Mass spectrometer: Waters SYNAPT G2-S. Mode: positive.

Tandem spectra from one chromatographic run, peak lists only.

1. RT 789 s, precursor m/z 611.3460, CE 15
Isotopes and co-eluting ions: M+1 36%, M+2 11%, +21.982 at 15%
77.040 (5), 81.072 (3), 86.069 (3), 98.986 (2), 132.048 (3), 184.099 (5), 243.119 (7), 261.127 (35), 262.129 (9), 283.265 (2), 360.101 (6), 369.342 (3), 379.284 (4), 503.233 (3), 513.372 (100), 514.364 (6), 514.376 (24), 515.365 (4), 515.379 (4), 539.676 (2), 584.921 (3), 611.350 (24)

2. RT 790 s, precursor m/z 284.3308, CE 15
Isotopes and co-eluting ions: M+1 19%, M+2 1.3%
57.070 (1), 91.054 (1), 114.131 (2), 145.097 (1), 166.063 (1), 176.952 (4), 181.034 (2), 185.208 (2), 202.089 (1), 204.174 (2), 227.054 (2), 240.233 (1), 244.204 (1), 248.121 (1), 252.088 (2), 263.809 (1), 269.106 (3), 284.331 (100)

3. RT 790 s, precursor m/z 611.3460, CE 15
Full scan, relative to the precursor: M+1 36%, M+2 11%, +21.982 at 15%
88.022 (5), 99.055 (8), 114.035 (6), 124.078 (10), 135.121 (5), 141.069 (5), 175.053 (16), 184.098 (5), 243.115 (13), 261.126 (64), 261.135 (9), 262.132 (9), 277.219 (5), 285.231 (5), 297.135 (5), 359.104 (12), 468.174 (5), 513.371 (100), 514.374 (49), 515.367 (8), 516.373 (9), 611.354 (12)

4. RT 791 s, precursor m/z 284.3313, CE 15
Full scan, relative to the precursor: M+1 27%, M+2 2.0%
91.888 (2), 121.101 (1), 147.932 (3), 160.088 (1), 165.852 (2), 166.096 (1), 173.097 (1), 175.146 (1), 205.225 (1), 212.071 (1), 212.086 (1), 213.937 (2), 248.948 (3), 252.099 (1), 253.061 (1), 254.028 (1), 259.111 (1), 261.725 (1), 269.148 (1), 271.312 (2), 277.095 (3), 284.332 (100)

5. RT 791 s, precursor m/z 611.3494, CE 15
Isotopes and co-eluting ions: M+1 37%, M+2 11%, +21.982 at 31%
72.045 (3), 81.072 (3), 124.076 (3), 132.049 (4), 142.085 (3), 157.101 (4), 159.059 (5), 175.052 (3), 184.101 (4), 227.201 (3), 261.127 (44), 262.129 (3), 314.258 (3), 325.279 (3), 359.101 (5), 495.355 (4), 501.411 (5), 513.372 (100), 514.376 (21), 515.360 (7), 515.373 (3), 611.352 (10)

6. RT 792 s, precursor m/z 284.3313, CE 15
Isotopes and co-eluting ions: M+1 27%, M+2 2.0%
67.054 (1), 96.036 (2), 169.092 (3), 173.132 (1), 184.031 (1), 210.135 (1), 224.123 (2), 225.157 (1), 227.066 (1), 240.225 (2), 241.142 (2), 258.206 (2), 265.080 (1), 270.158 (1), 280.954 (1), 284.331 (100)

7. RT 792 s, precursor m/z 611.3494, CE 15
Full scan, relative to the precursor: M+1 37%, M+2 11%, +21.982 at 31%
95.049 (4), 95.086 (5), 98.023 (4), 129.019 (3), 130.087 (4), 142.087 (12), 144.103 (4), 148.124 (5), 159.058 (4), 159.062 (4), 184.098 (8), 243.115 (10), 261.126 (94), 262.129 (7), 277.215 (4), 312.276 (5), 359.102 (8), 495.357 (5), 513.372 (100), 514.376 (42), 515.366 (10), 611.356 (6)

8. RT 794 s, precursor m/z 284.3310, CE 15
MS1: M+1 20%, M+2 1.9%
89.941 (1), 95.089 (1), 110.070 (1), 112.087 (1), 132.046 (1), 147.095 (1), 160.061 (1), 186.076 (1), 201.105 (1), 211.091 (1), 221.164 (1), 240.231 (1), 241.237 (1), 284.331 (100)

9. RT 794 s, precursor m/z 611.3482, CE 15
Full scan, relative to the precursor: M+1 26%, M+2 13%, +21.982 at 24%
132.047 (6), 142.088 (5), 183.040 (6), 243.116 (16), 257.226 (5), 261.122 (24), 261.127 (57), 263.130 (4), 263.251 (5), 297.133 (5), 359.108 (8), 371.884 (5), 495.356 (4), 507.577 (5), 513.371 (100), 513.479 (4), 514.328 (4), 514.377 (43), 515.378 (12), 516.368 (4), 516.380 (5), 611.341 (10)

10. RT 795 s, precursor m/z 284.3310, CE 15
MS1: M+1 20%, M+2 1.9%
80.012 (1), 109.078 (1), 109.101 (1), 122.097 (1), 127.112 (1), 162.091 (1), 171.065 (1), 182.940 (1), 184.168 (1), 184.172 (2), 198.110 (1), 219.152 (1), 239.182 (1), 240.112 (1), 255.149 (1), 284.332 (100)

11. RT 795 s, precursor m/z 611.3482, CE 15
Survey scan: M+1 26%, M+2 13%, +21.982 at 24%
72.045 (3), 98.984 (4), 99.057 (3), 113.057 (3), 114.038 (3), 141.066 (2), 143.090 (2), 159.060 (10), 184.097 (8), 243.114 (6), 244.120 (3), 254.188 (4), 261.128 (59), 262.129 (7), 360.110 (5), 360.876 (2), 366.227 (2), 513.373 (100), 514.375 (39), 515.383 (5), 589.437 (4), 611.349 (18)

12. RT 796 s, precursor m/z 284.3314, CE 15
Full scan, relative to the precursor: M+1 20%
117.057 (1), 135.105 (2), 143.085 (1), 172.069 (1), 173.074 (2), 185.109 (2), 188.108 (2), 206.842 (1), 208.127 (3), 209.026 (2), 212.082 (3), 240.227 (1), 240.993 (2), 245.258 (1), 246.052 (1), 247.087 (1), 251.111 (1), 266.252 (1), 267.001 (1), 268.190 (2), 271.340 (2), 284.332 (100)

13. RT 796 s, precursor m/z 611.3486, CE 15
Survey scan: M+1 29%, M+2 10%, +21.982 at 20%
91.056 (4), 95.050 (4), 99.055 (6), 131.083 (7), 148.037 (5), 184.098 (4), 209.120 (4), 243.126 (5), 261.127 (64), 262.130 (11), 318.370 (4), 319.689 (4), 327.292 (4), 359.110 (5), 388.073 (4), 495.359 (4), 513.372 (100), 514.162 (4), 514.373 (30), 515.376 (12), 608.503 (4), 611.351 (15)

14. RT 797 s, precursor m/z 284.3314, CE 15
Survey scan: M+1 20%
84.054 (1), 96.088 (1), 145.102 (1), 157.088 (2), 172.929 (1), 173.082 (2), 177.064 (2), 178.961 (1), 181.066 (1), 182.118 (3), 184.132 (1), 199.149 (2), 208.111 (1), 213.260 (2), 229.135 (3), 231.887 (1), 232.096 (3), 266.223 (1), 284.332 (100)

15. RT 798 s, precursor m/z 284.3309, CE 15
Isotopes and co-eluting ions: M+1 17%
82.075 (2), 97.097 (2), 108.055 (4), 125.042 (2), 129.071 (2), 131.085 (2), 172.050 (2), 178.079 (1), 181.088 (2), 190.081 (2), 199.068 (2), 200.118 (4), 206.995 (2), 220.145 (3), 226.275 (2), 227.129 (2), 228.089 (4), 236.130 (3), 242.129 (4), 260.126 (4), 276.928 (7), 284.330 (100)

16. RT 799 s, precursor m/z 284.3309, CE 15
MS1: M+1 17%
95.089 (3), 105.995 (1), 137.095 (3), 145.102 (7), 147.084 (3), 149.110 (1), 150.091 (6), 157.087 (2), 158.044 (3), 173.130 (3), 175.092 (2), 190.113 (2), 193.218 (2), 206.183 (1), 212.101 (1), 213.106 (4), 219.026 (2), 226.971 (2), 240.233 (5), 248.244 (3), 268.100 (1), 284.331 (100)

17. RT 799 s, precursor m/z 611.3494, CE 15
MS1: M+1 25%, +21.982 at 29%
98.984 (5), 100.083 (6), 142.086 (12), 149.063 (5), 159.058 (11), 184.047 (5), 187.139 (5), 203.178 (4), 211.155 (5), 261.127 (46), 261.316 (5), 264.126 (5), 336.237 (8), 359.103 (16), 361.867 (5), 395.258 (4), 401.308 (5), 408.224 (5), 513.371 (100), 514.373 (36), 515.368 (10), 611.345 (6)

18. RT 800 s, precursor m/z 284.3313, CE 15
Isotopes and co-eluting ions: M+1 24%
85.065 (1), 133.078 (1), 145.075 (2), 171.116 (2), 199.096 (2), 212.107 (1), 212.982 (2), 224.155 (1), 226.217 (3), 243.075 (2), 284.332 (100)

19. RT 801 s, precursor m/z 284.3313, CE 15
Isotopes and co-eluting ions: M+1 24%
88.077 (1), 110.069 (2), 123.875 (1), 132.070 (1), 184.171 (1), 190.157 (1), 227.762 (2), 243.169 (1), 249.158 (2), 284.330 (100)

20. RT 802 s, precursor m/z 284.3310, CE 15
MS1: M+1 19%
141.073 (5), 156.069 (3), 171.086 (1), 183.118 (2), 184.165 (5), 192.111 (2), 203.053 (2), 212.904 (1), 220.171 (2), 230.817 (2), 242.129 (5), 242.152 (1), 243.132 (1), 253.084 (2), 255.081 (2), 269.876 (1), 284.333 (100)

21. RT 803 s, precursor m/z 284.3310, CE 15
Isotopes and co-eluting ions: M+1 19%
91.054 (3), 105.072 (2), 115.056 (1), 128.064 (3), 161.090 (2), 167.915 (1), 175.115 (1), 208.096 (5), 211.050 (2), 220.139 (4), 222.935 (4), 227.234 (2), 241.236 (4), 250.000 (3), 266.170 (2), 266.286 (1), 268.155 (2), 284.331 (100)

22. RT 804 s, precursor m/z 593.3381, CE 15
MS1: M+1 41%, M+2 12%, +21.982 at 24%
114.039 (10), 166.085 (13), 175.113 (10), 192.042 (46), 222.054 (16), 243.119 (10), 252.717 (6), 261.122 (6), 261.131 (10), 264.063 (78), 294.054 (7), 323.088 (10), 341.093 (100), 341.831 (6), 342.099 (14), 452.054 (7), 457.355 (12), 471.853 (7), 472.330 (8), 496.070 (6), 569.344 (7), 593.334 (6)

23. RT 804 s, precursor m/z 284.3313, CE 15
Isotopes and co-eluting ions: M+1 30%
55.047 (2), 90.970 (3), 105.069 (2), 107.024 (3), 128.060 (3), 132.080 (1), 135.092 (3), 155.084 (2), 161.109 (2), 169.104 (2), 203.103 (2), 205.070 (2), 205.809 (2), 214.164 (3), 224.197 (1), 225.102 (1), 240.236 (2), 241.194 (2), 244.129 (2), 251.724 (1), 277.915 (18), 284.332 (100)

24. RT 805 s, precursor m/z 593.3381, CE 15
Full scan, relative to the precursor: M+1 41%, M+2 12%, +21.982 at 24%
86.097 (7), 114.040 (12), 124.077 (12), 136.062 (7), 192.042 (75), 193.048 (8), 222.051 (20), 261.123 (11), 264.065 (62), 265.075 (9), 310.313 (6), 311.258 (8), 323.076 (8), 323.085 (14), 332.061 (6), 341.093 (100), 342.093 (22), 371.731 (10), 412.876 (5), 457.345 (9), 497.352 (13), 552.465 (6)

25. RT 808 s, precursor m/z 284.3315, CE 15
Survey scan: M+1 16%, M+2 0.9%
60.928 (2), 78.040 (2), 92.920 (2), 106.054 (2), 109.065 (2), 144.055 (4), 148.121 (3), 170.097 (6), 170.161 (2), 184.034 (9), 186.106 (3), 189.087 (1), 198.147 (4), 249.800 (3), 267.840 (3), 284.331 (100)

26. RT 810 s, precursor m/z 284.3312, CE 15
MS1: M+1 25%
88.073 (2), 116.072 (5), 165.889 (2), 175.924 (2), 208.051 (2), 212.117 (1), 215.151 (2), 228.123 (2), 238.085 (3), 242.194 (4), 254.103 (1), 271.231 (3), 284.332 (100)

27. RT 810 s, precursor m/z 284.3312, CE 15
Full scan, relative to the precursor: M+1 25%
105.069 (2), 123.115 (3), 126.104 (3), 139.112 (2), 147.079 (1), 150.080 (4), 155.066 (2), 161.095 (3), 184.170 (5), 185.102 (1), 200.107 (2), 204.179 (2), 205.069 (2), 228.192 (2), 229.219 (5), 243.133 (2), 284.331 (100)

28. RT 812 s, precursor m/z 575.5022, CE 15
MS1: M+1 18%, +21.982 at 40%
81.070 (13), 93.069 (10), 129.827 (6), 136.061 (11), 157.089 (6), 163.151 (8), 192.042 (12), 193.098 (8), 229.100 (9), 235.787 (7), 236.242 (7), 264.271 (11), 290.145 (8), 339.683 (7), 341.090 (6), 376.170 (6), 379.200 (6), 406.313 (7), 422.241 (6), 436.835 (6), 559.438 (9), 575.505 (100)

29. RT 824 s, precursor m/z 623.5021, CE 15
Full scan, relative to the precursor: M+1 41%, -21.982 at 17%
91.055 (6), 95.085 (7), 105.071 (3), 117.069 (9), 117.075 (3), 119.086 (4), 129.071 (7), 131.083 (3), 133.102 (4), 143.086 (3), 145.100 (6), 147.115 (3), 157.103 (3), 159.118 (7), 183.120 (5), 197.131 (3), 201.161 (3), 313.273 (4), 339.289 (5), 341.305 (56), 527.386 (3), 623.502 (100)

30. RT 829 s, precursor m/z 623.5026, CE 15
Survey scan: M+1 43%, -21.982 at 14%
81.069 (3), 85.102 (3), 91.055 (8), 97.105 (3), 105.070 (7), 109.101 (3), 117.072 (4), 119.086 (4), 131.087 (5), 133.103 (3), 143.085 (5), 145.100 (5), 147.116 (4), 157.101 (3), 169.103 (3), 261.125 (18), 341.306 (26), 342.305 (3), 527.387 (41), 528.391 (14), 529.383 (4), 623.503 (100)

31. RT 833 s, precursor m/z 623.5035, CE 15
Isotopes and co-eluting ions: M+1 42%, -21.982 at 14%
77.041 (3), 81.071 (5), 91.056 (6), 105.071 (7), 109.100 (6), 117.071 (4), 119.086 (6), 129.070 (3), 131.086 (8), 142.086 (3), 159.120 (4), 184.098 (5), 261.127 (22), 262.129 (4), 267.212 (3), 313.273 (6), 341.305 (30), 359.103 (3), 527.387 (43), 528.387 (16), 529.403 (3), 623.503 (100)

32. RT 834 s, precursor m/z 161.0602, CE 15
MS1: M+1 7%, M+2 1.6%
70.065 (34), 75.926 (100), 78.037 (97), 103.056 (47), 118.040 (27), 122.082 (25), 133.068 (90), 161.060 (42)

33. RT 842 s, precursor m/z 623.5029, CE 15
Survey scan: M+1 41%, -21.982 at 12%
79.054 (5), 91.055 (7), 95.085 (3), 105.070 (3), 109.101 (4), 117.070 (5), 131.087 (5), 133.101 (3), 141.071 (3), 142.086 (4), 145.101 (4), 157.102 (8), 171.116 (3), 173.133 (3), 184.096 (4), 197.132 (3), 261.127 (11), 313.271 (3), 339.291 (5), 341.304 (22), 527.391 (14), 623.503 (100)

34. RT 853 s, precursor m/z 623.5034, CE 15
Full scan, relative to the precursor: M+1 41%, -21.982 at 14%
81.070 (3), 91.054 (3), 93.071 (4), 95.086 (3), 105.071 (4), 117.069 (4), 119.087 (2), 129.068 (4), 131.086 (9), 133.101 (7), 145.101 (4), 157.102 (3), 161.132 (3), 183.114 (3), 185.132 (4), 199.147 (3), 261.123 (8), 339.289 (5), 341.304 (28), 527.385 (10), 528.392 (7), 623.502 (100)

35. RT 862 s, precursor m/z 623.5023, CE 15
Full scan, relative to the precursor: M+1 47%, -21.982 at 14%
91.055 (3), 94.073 (3), 95.087 (4), 117.070 (3), 119.085 (3), 124.074 (2), 129.071 (4), 131.087 (5), 133.102 (4), 143.085 (2), 184.097 (3), 198.136 (2), 261.126 (12), 262.129 (3), 267.267 (2), 313.274 (5), 339.284 (2), 341.304 (24), 527.381 (5), 527.392 (6), 528.394 (7), 623.503 (100)

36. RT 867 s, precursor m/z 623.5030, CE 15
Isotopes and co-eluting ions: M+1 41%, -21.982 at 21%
91.053 (3), 95.086 (11), 98.986 (5), 105.070 (5), 119.087 (5), 121.100 (3), 123.118 (6), 131.086 (5), 133.102 (4), 145.101 (4), 159.118 (3), 171.114 (4), 261.126 (8), 313.277 (4), 341.304 (29), 359.103 (4), 367.183 (3), 392.884 (4), 395.314 (4), 527.386 (49), 528.391 (8), 623.503 (100)

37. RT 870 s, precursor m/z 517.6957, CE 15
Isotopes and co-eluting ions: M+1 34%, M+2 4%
95.087 (6), 117.070 (5), 136.063 (44), 159.056 (14), 184.099 (9), 228.129 (5), 252.270 (14), 261.126 (53), 262.128 (9), 264.269 (100), 265.259 (5), 265.275 (12), 282.278 (21), 304.888 (8), 351.098 (10), 362.175 (5), 381.082 (5), 388.176 (4), 410.028 (10), 428.052 (6), 428.321 (5), 474.964 (5)

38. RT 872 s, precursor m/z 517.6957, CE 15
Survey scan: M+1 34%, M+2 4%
93.070 (5), 95.084 (6), 114.037 (5), 132.048 (6), 136.062 (47), 137.064 (5), 210.189 (5), 214.139 (5), 243.119 (7), 252.271 (14), 261.126 (100), 262.134 (12), 263.135 (7), 264.244 (6), 264.270 (38), 265.270 (7), 287.079 (5), 363.162 (5), 428.043 (15), 483.238 (6), 508.004 (7), 510.009 (5)

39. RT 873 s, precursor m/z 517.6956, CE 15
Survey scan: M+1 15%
95.049 (9), 98.026 (9), 114.037 (17), 115.054 (9), 136.062 (87), 142.085 (17), 145.102 (8), 159.057 (9), 201.114 (10), 203.091 (9), 252.269 (10), 261.126 (100), 262.132 (8), 263.120 (21), 264.267 (60), 264.272 (21), 265.275 (8), 280.263 (8), 282.280 (8), 341.094 (9), 428.039 (25), 508.095 (18)

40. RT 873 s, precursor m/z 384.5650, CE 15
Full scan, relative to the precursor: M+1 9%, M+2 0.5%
88.023 (6), 97.031 (3), 98.058 (3), 98.984 (8), 111.044 (3), 114.037 (4), 119.036 (11), 124.075 (3), 132.046 (3), 136.062 (100), 136.105 (3), 137.061 (3), 142.085 (2), 184.100 (5), 196.170 (4), 244.123 (3), 261.129 (19), 263.126 (2), 282.248 (3), 284.183 (3), 312.044 (5), 369.204 (3)

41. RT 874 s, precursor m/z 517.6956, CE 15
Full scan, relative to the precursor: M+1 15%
88.023 (27), 98.984 (9), 113.061 (11), 124.078 (13), 136.059 (31), 136.063 (81), 137.063 (14), 140.074 (15), 142.084 (12), 160.065 (18), 195.073 (9), 222.170 (11), 236.237 (23), 243.116 (22), 261.125 (100), 262.130 (63), 264.266 (22), 312.764 (9), 330.053 (9), 428.036 (38), 499.245 (12), 502.494 (12)

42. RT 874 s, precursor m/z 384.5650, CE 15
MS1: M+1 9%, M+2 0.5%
57.069 (3), 72.044 (8), 98.985 (3), 99.056 (4), 114.039 (5), 115.052 (5), 119.033 (3), 119.037 (4), 132.049 (7), 136.062 (100), 137.062 (4), 137.070 (3), 142.085 (4), 159.059 (6), 186.079 (3), 192.043 (6), 243.114 (3), 261.124 (6), 264.063 (3), 283.251 (3), 312.048 (4), 312.057 (4)

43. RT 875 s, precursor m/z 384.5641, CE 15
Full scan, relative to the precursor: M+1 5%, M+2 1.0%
67.054 (2), 88.021 (4), 99.058 (3), 112.076 (3), 119.036 (6), 132.047 (3), 136.062 (100), 137.065 (10), 159.059 (3), 160.023 (2), 164.113 (2), 167.089 (3), 184.098 (4), 201.948 (4), 232.081 (3), 243.116 (3), 261.127 (14), 262.132 (4), 263.120 (3), 263.126 (2), 281.221 (3), 312.050 (9)

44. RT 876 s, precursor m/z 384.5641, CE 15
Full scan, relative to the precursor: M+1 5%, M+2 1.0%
99.055 (3), 113.059 (3), 119.027 (4), 119.035 (4), 124.076 (3), 132.047 (13), 133.030 (3), 136.061 (100), 136.097 (4), 137.066 (6), 141.061 (3), 142.086 (4), 158.028 (3), 158.097 (3), 159.059 (11), 166.086 (4), 176.993 (3), 179.106 (3), 185.114 (3), 261.124 (11), 312.048 (10), 314.838 (3)

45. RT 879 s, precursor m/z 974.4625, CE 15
86.098 (35), 213.799 (52), 223.907 (32), 410.023 (42), 513.045 (39), 780.424 (39), 790.693 (32), 795.029 (34), 830.519 (67), 854.262 (32), 868.231 (32), 869.450 (48), 895.323 (42), 922.454 (41), 937.761 (100), 949.521 (34), 952.311 (66), 955.802 (59), 962.274 (39), 967.352 (66), 970.895 (50), 971.625 (44)

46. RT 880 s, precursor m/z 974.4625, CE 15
129.101 (65), 215.177 (71), 505.658 (51), 604.772 (54), 699.008 (63), 768.830 (59), 839.459 (57), 860.919 (64), 861.599 (53), 887.987 (69), 894.783 (59), 913.105 (69), 915.713 (79), 918.266 (85), 939.466 (53), 939.882 (73), 941.459 (53), 943.496 (58), 943.678 (57), 949.698 (100), 958.729 (56), 966.771 (53)

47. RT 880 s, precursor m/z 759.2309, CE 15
84.044 (11), 96.045 (8), 98.059 (8), 120.082 (9), 126.055 (44), 138.055 (100), 139.060 (19), 144.065 (49), 168.063 (12), 168.067 (11), 186.077 (40), 204.085 (30), 205.087 (7), 380.119 (77), 381.120 (11), 382.337 (7), 408.201 (10), 503.782 (13), 557.628 (9), 598.002 (7), 689.865 (9), 759.221 (13)

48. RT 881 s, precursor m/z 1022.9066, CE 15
109.884 (39), 161.190 (39), 182.175 (38), 805.144 (37), 854.274 (40), 869.836 (50), 886.281 (39), 903.159 (52), 916.000 (48), 918.139 (51), 922.884 (36), 939.069 (44), 941.054 (66), 959.402 (50), 966.140 (38), 972.510 (42), 984.435 (100), 991.626 (63), 992.438 (37), 993.715 (86), 1020.019 (38), 1020.098 (70)

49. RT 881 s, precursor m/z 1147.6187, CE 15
257.315 (46), 315.668 (52), 814.250 (53), 845.163 (49), 883.414 (47), 1021.455 (46), 1028.849 (57), 1047.170 (58), 1063.331 (51), 1073.063 (54), 1073.191 (67), 1112.796 (50), 1115.285 (45), 1132.129 (46), 1134.033 (88), 1140.216 (87), 1142.898 (51), 1143.711 (48), 1144.047 (85), 1144.521 (92), 1145.623 (60), 1145.970 (100)

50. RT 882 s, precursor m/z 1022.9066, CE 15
693.668 (57), 699.715 (44), 769.800 (43), 770.681 (44), 831.135 (40), 856.211 (41), 864.456 (35), 875.625 (49), 880.982 (68), 934.699 (58), 948.746 (60), 964.362 (47), 989.691 (36), 991.713 (42), 992.993 (35), 1008.233 (42), 1008.491 (62), 1008.863 (78), 1012.666 (86), 1015.958 (35), 1018.695 (79), 1020.743 (100)

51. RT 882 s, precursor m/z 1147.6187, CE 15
891.778 (28), 949.215 (32), 962.127 (29), 1034.766 (26), 1057.639 (32), 1070.182 (36), 1081.980 (69), 1094.249 (45), 1098.183 (35), 1119.976 (27), 1122.926 (100), 1126.137 (25), 1130.839 (29), 1133.602 (30), 1135.003 (26), 1135.466 (28), 1140.605 (67), 1141.078 (38), 1142.327 (24), 1142.651 (27), 1144.380 (28), 1144.911 (34)

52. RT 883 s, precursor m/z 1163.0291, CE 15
676.754 (56), 996.045 (56), 1018.128 (64), 1023.552 (43), 1047.753 (69), 1088.590 (43), 1097.391 (39), 1132.945 (55), 1137.492 (48), 1139.289 (45), 1139.824 (54), 1146.940 (51), 1149.848 (40), 1151.926 (66), 1153.141 (47), 1154.368 (39), 1156.554 (48), 1159.183 (66), 1159.707 (100), 1160.525 (43), 1161.069 (60), 1161.411 (42)

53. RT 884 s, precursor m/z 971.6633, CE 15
169.098 (38), 229.117 (49), 503.555 (43), 548.562 (50), 573.813 (50), 604.029 (53), 703.336 (51), 744.371 (56), 758.375 (38), 785.378 (41), 797.983 (41), 821.029 (64), 822.850 (37), 825.314 (54), 847.101 (60), 849.448 (61), 854.436 (49), 900.860 (100), 916.828 (60), 952.063 (40), 959.239 (47), 969.294 (40)

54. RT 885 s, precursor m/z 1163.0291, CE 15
546.631 (28), 759.385 (28), 864.861 (25), 887.886 (40), 889.751 (45), 920.835 (35), 928.878 (33), 933.369 (29), 997.754 (42), 1034.949 (55), 1061.584 (41), 1062.378 (39), 1086.744 (25), 1095.412 (30), 1096.608 (100), 1133.869 (28), 1138.352 (39), 1142.348 (32), 1152.260 (58), 1154.606 (29), 1158.217 (34), 1160.194 (34)

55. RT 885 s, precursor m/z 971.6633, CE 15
86.097 (57), 129.104 (71), 533.750 (54), 593.309 (52), 625.745 (60), 666.337 (76), 743.971 (66), 761.321 (50), 768.394 (50), 772.388 (56), 800.093 (49), 823.348 (56), 829.824 (92), 865.813 (55), 879.078 (100), 888.246 (83), 890.866 (50), 911.976 (57), 915.489 (51), 944.983 (58), 956.791 (67), 969.810 (86)

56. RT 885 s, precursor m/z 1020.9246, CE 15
69.085 (90), 167.127 (72), 201.093 (49), 891.069 (58), 898.358 (62), 914.925 (74), 925.091 (51), 925.868 (54), 937.323 (49), 943.347 (90), 951.497 (57), 958.854 (50), 985.068 (54), 990.443 (63), 997.202 (51), 1002.139 (65), 1010.218 (59), 1010.475 (61), 1013.356 (68), 1016.119 (77), 1016.458 (59), 1019.305 (100)

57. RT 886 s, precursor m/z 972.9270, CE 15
248.300 (61), 430.374 (76), 571.396 (70), 699.900 (52), 858.277 (68), 904.500 (49), 907.006 (53), 911.434 (100), 918.986 (54), 938.437 (92), 942.905 (52), 953.222 (72), 957.379 (51), 959.014 (65), 961.634 (47), 962.837 (61), 966.270 (79), 967.149 (56), 968.071 (92), 968.155 (97), 970.519 (62), 970.881 (48)

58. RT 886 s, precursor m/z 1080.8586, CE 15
708.881 (57), 864.918 (46), 925.262 (42), 932.064 (44), 934.497 (51), 980.710 (56), 981.191 (47), 992.348 (54), 992.768 (43), 997.408 (51), 1021.314 (56), 1026.768 (56), 1026.831 (44), 1042.192 (100), 1042.567 (52), 1044.160 (51), 1062.414 (91), 1069.810 (58), 1072.967 (54), 1073.565 (93), 1078.238 (53), 1078.886 (74)

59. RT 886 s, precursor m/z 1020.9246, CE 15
346.317 (53), 513.370 (100), 771.760 (42), 814.410 (38), 824.850 (40), 896.354 (79), 915.467 (46), 940.350 (77), 951.309 (53), 962.421 (39), 962.767 (57), 977.864 (45), 978.664 (47), 983.815 (59), 995.712 (40), 1003.270 (49), 1004.066 (55), 1005.395 (89), 1007.275 (42), 1007.692 (44), 1010.156 (39), 1014.034 (42)

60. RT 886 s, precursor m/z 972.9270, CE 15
86.097 (55), 565.458 (52), 566.323 (48), 684.358 (43), 769.060 (41), 793.385 (40), 793.606 (42), 804.185 (50), 833.459 (74), 863.261 (42), 870.293 (100), 871.258 (44), 871.694 (41), 879.740 (42), 885.941 (39), 886.094 (53), 890.497 (47), 896.452 (43), 935.906 (39), 964.936 (40), 968.859 (60), 971.192 (81)

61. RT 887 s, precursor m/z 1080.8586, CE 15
761.145 (38), 803.814 (37), 872.239 (35), 872.747 (38), 892.443 (37), 957.769 (53), 986.446 (42), 998.205 (52), 1025.934 (45), 1034.468 (60), 1037.647 (34), 1038.589 (33), 1038.631 (62), 1039.261 (52), 1049.996 (100), 1057.718 (33), 1061.567 (34), 1062.777 (47), 1074.815 (45), 1076.271 (47), 1078.303 (64), 1078.815 (79)

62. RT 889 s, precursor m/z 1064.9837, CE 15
58.993 (50), 885.255 (53), 929.367 (52), 958.913 (40), 986.378 (63), 988.467 (38), 988.668 (44), 989.183 (65), 989.630 (51), 997.045 (44), 999.826 (51), 1006.869 (100), 1023.971 (72), 1026.797 (40), 1027.144 (67), 1034.891 (42), 1038.008 (42), 1050.975 (38), 1054.540 (47), 1058.573 (41), 1059.733 (82), 1062.959 (55)

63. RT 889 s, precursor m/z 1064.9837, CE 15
261.041 (38), 272.804 (53), 742.408 (35), 756.327 (86), 768.414 (44), 866.140 (42), 874.083 (42), 874.318 (58), 875.433 (42), 1001.495 (38), 1016.411 (36), 1025.434 (100), 1037.180 (43), 1045.287 (56), 1052.627 (69), 1055.672 (36), 1058.372 (57), 1058.946 (62), 1060.557 (84), 1061.595 (62), 1062.734 (36), 1063.259 (46)

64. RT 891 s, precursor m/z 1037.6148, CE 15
56.023 (40), 125.908 (37), 282.987 (41), 581.170 (48), 892.084 (41), 926.133 (38), 936.650 (49), 939.249 (44), 958.776 (38), 964.225 (80), 965.586 (51), 973.015 (89), 980.033 (84), 989.881 (100), 997.980 (46), 1013.852 (48), 1017.233 (76), 1019.274 (45), 1019.444 (44), 1028.064 (92), 1029.828 (53), 1031.987 (55)

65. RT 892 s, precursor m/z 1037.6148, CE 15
610.391 (35), 729.412 (47), 777.155 (100), 816.433 (58), 827.910 (40), 830.481 (34), 843.704 (67), 922.275 (37), 948.875 (49), 989.604 (50), 999.208 (49), 1002.886 (37), 1007.123 (48), 1018.531 (54), 1024.987 (39), 1027.321 (39), 1028.034 (51), 1031.167 (100), 1032.613 (36), 1032.807 (79), 1035.516 (54), 1035.650 (83)
